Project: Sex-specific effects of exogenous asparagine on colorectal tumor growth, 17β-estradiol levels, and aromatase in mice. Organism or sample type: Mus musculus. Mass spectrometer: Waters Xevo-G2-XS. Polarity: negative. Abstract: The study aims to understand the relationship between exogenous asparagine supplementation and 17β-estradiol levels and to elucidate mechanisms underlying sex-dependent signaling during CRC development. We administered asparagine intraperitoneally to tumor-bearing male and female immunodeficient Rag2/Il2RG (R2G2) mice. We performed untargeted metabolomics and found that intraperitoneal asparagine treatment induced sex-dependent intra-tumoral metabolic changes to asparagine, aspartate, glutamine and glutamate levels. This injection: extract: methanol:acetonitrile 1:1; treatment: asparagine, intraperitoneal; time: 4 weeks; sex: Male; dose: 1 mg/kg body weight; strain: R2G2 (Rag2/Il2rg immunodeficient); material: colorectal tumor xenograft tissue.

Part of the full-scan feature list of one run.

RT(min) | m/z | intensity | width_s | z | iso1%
1.67 | 149.022 | 1.3e3 | 22 | - | -
1.67 | 448.135 | 1.2e3 | 19 | - | -
1.67 | 800.559 | 1.2e3 | 2 | - | -
1.67 | 576.319 | 1.1e3 | 10 | - | -
1.67 | 309.278 | 1.1e3 | 21 | - | -
1.67 | 225.054 | 1.1e3 | 7 | - | -
1.67 | 912.571 | 8.3e2 | 17 | - | -
1.67 | 172.086 | 8.2e2 | 29 | - | -
1.67 | 727.507 | 8.1e2 | 2 | - | -
1.67 | 232.923 | 7.4e2 | 5 | - | -
1.68 | 282.251 | 4.6e3 | 22 | - | -
1.68 | 253.215 | 4.4e3 | 27 | - | -
1.68 | 241.214 | 1.7e3 | 9 | - | -
1.68 | 743.523 | 1.6e3 | 14 | - | -
1.68 | 269.247 | 1.4e3 | 14 | - | -
1.68 | 484.220 | 9.4e2 | 12 | - | -
1.68 | 1046.614 | 9.0e2 | 6 | - | -
1.68 | 207.002 | 8.9e2 | 33 | - | -
1.68 | 293.077 | 3.5e3 | 10 | - | -
1.68 | 154.946 | 2.7e3 | 21 | - | -
1.68 | 199.168 | 2.3e3 | 3 | - | -
1.68 | 357.105 | 1.6e3 | 12 | - | -
1.68 | 476.277 | 1.0e3 | 12 | - | -
1.68 | 870.587 | 9.3e2 | 3 | - | -
1.68 | 1014.621 | 8.9e2 | 7 | - | -
1.69 | 167.106 | 6.9e3 | 11 | 1 | 12
1.69 | 284.267 | 3.0e3 | 7 | - | -
1.69 | 280.232 | 2.5e3 | 2 | - | -
1.69 | 217.045 | 2.5e3 | 11 | - | -
1.69 | 227.200 | 2.4e3 | 21 | - | -
1.69 | 726.495 | 1.8e3 | 12 | - | -
1.69 | 76.969 | 1.0e3 | 25 | - | -
1.69 | 253.013 | 9.8e2 | 3 | - | -
1.69 | 803.576 | 8.6e2 | 3 | - | -
1.69 | 309.066 | 9.4e2 | 3 | - | -
1.69 | 1069.619 | 8.4e2 | 12 | - | -
1.69 | 307.262 | 7.3e2 | 17 | - | -
1.69 | 413.261 | 7.2e2 | 3 | - | -
1.70 | 345.093 | 1.7e3 | 5 | - | -
1.70 | 476.270 | 1.1e3 | 3 | - | -
1.70 | 988.606 | 1.1e3 | 12 | - | -
1.70 | 301.216 | 8.4e2 | 23 | - | -
1.70 | 1047.626 | 7.5e2 | 5 | - | -
1.70 | 763.511 | 7.4e2 | 7 | - | -
1.70 | 842.530 | 7.4e2 | 8 | - | -
1.70 | 165.017 | 5.5e3 | 11 | - | -
1.70 | 877.574 | 2.6e3 | 8 | - | -
1.70 | 280.235 | 2.3e3 | 3 | - | -
1.70 | 129.017 | 2.0e3 | 26 | - | -
1.70 | 924.607 | 1.2e3 | 15 | - | -
1.70 | 474.260 | 8.6e2 | 21 | - | -
1.70 | 927.625 | 8.2e2 | 6 | - | -
1.70 | 400.090 | 8.1e2 | 6 | - | -
1.71 | 835.563 | 1.9e3 | 21 | - | -
1.71 | 964.608 | 1.3e3 | 3 | - | -
1.71 | 103.002 | 1.1e3 | 9 | - | -
1.71 | 899.558 | 1.1e3 | 21 | - | -
1.71 | 861.576 | 1.0e3 | 20 | - | -
1.71 | 791.531 | 8.6e2 | 7 | - | -
1.71 | 906.617 | 7.6e2 | 6 | - | -
1.71 | 148.038 | 4.2e3 | 29 | - | -
1.71 | 285.093 | 3.1e3 | 3 | - | -
1.71 | 465.296 | 1.6e3 | 24 | - | -
1.71 | 928.638 | 1.1e3 | 10 | - | -
1.71 | 1045.616 | 1.0e3 | 8 | - | -
1.71 | 713.995 | 8.2e2 | 10 | 2 | 113
1.72 | 389.267 | 2.1e3 | 10 | 1 | 32
1.72 | 712.481 | 1.9e3 | 11 | - | -
1.72 | 241.217 | 1.6e3 | 3 | - | -
1.72 | 966.610 | 1.5e3 | 8 | 1 | 57
1.72 | 741.506 | 1.5e3 | 10 | - | -
1.72 | 926.622 | 1.3e3 | 13 | - | -
1.72 | 990.611 | 9.8e2 | 17 | 1 | 59
1.72 | 401.156 | 8.9e2 | 5 | - | -
1.72 | 333.062 | 7.5e2 | 3 | - | -
1.72 | 819.571 | 7.4e2 | 4 | - | -
1.72 | 901.615 | 1.1e3 | 3 | - | -
1.73 | 812.568 | 2.2e3 | 6 | - | -
1.73 | 301.092 | 1.0e3 | 6 | - | -
1.74 | 849.576 | 1.1e3 | 10 | - | -
1.74 | 1043.604 | 9.0e2 | 5 | - | -
1.74 | 942.619 | 2.1e3 | 6 | - | -
1.74 | 968.633 | 1.5e3 | 10 | - | -
1.74 | 317.098 | 1.2e3 | 7 | - | -
1.74 | 83.049 | 9.5e2 | 7 | - | -
1.74 | 936.591 | 9.0e2 | 3 | - | -
1.75 | 725.490 | 3.4e3 | 17 | - | -
1.75 | 282.248 | 3.4e3 | 4 | - | -
1.75 | 877.580 | 2.6e3 | 3 | - | -
1.75 | 513.272 | 2.3e3 | 31 | - | -
1.75 | 944.629 | 1.9e3 | 17 | 1 | 56
1.75 | 900.600 | 1.8e3 | 10 | - | -
1.75 | 456.153 | 1.7e3 | 5 | 1 | 29
1.75 | 966.622 | 1.4e3 | 5 | 1 | 80
1.75 | 965.604 | 1.0e3 | 13 | - | -
1.75 | 849.587 | 8.8e2 | 4 | - | -
1.75 | 163.035 | 8.0e2 | 3 | - | -
1.75 | 902.584 | 1.3e3 | 3 | 1 | 62
1.75 | 882.616 | 1.2e3 | 6 | - | -
1.75 | 248.580 | 1.2e3 | 6 | - | -
